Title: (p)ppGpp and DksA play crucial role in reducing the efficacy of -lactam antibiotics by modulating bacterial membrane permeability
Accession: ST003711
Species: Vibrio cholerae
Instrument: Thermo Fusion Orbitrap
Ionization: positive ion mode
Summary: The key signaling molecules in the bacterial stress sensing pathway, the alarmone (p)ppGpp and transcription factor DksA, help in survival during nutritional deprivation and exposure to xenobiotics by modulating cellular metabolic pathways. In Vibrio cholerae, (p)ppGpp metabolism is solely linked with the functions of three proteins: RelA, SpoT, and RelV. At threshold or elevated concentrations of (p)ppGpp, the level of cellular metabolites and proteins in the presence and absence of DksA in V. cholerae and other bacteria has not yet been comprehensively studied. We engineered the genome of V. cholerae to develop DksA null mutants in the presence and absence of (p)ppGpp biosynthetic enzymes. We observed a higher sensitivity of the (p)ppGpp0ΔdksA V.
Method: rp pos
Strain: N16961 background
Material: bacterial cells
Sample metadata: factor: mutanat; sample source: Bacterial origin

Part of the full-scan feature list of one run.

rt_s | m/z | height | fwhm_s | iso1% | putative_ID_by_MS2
538 | 207.0992 | 9.4e4 | 7 | - | C10H16NaO3+
538 | 202.2165 | 8.8e4 | 5 | - |
538 | 431.1889 | 5.4e4 | 7 | - |
541 | 239.1983 | 7.6e5 | 239 | - |
541 | 149.0122 | 1.3e5 | 262 | - |
541 | 275.0890 | 5.2e4 | 5 | - |
543 | 239.1617 | 1.1e5 | 231 | - |
545 | 297.2400 | 3.6e5 | 167 | 18 | C16H34NaO3+
545 | 136.0734 | 5.8e4 | 270 | - |
547 | 193.1587 | 1.8e5 | 9 | 14 |
547 | 233.1512 | 1.4e5 | 9 | - | C13H22NaO2+
549 | 245.0785 | 8.3e5 | 5 | 12 |
549 | 223.0965 | 2.5e5 | 5 | - |
549 | 177.0546 | 2.4e5 | 5 | - |
549 | 443.2329 | 1.1e5 | 5 | - |
549 | 149.0234 | 8.8e4 | 9 | - |
550 | 213.1461 | 1.2e5 | 7 | - |
550 | 215.1254 | 5.8e4 | 179 | - |
552 | 268.1544 | 4.4e5 | 5 | - |
552 | 273.1098 | 3.5e5 | 7 | 16 |
552 | 191.1067 | 7.7e4 | 7 | - |
552 | 274.2013 | 6.2e4 | 5 | - |
554 | 250.1778 | 2.0e5 | 5 | - |
554 | 301.1047 | 9.6e4 | 7 | - |
556 | 228.1959 | 9.4e5 | 7 | 14 | C13H26NO2+
556 | 255.1591 | 6.8e5 | 7 | 16 | C14H23O4+
556 | 277.1411 | 6.7e5 | 7 | - | C14H22NaO4+
556 | 282.2041 | 6.6e5 | 7 | 15 |
556 | 162.0762 | 3.7e5 | 190 | - | C6H12NO4+
556 | 272.1857 | 3.2e5 | 7 | - | C14H26NO4+
557 | 158.1541 | 6.6e5 | 7 | - | C9H20NO+
557 | 247.1304 | 1.4e5 | 7 | - |
557 | 193.1199 | 1.2e5 | 7 | - | C12H17O2+
557 | 171.1380 | 9.6e4 | 9 | - |
557 | 195.1379 | 7.0e4 | 9 | - |
557 | 241.1409 | 5.7e4 | 7 | - |
559 | 409.1623 | 9.0e5 | 7 | - |
559 | 404.2069 | 7.9e5 | 7 | - | C22H30NO6+
559 | 387.1803 | 4.6e5 | 7 | - | C22H27O6+
561 | 353.6396 | 4.2e5 | 5 | 36 |
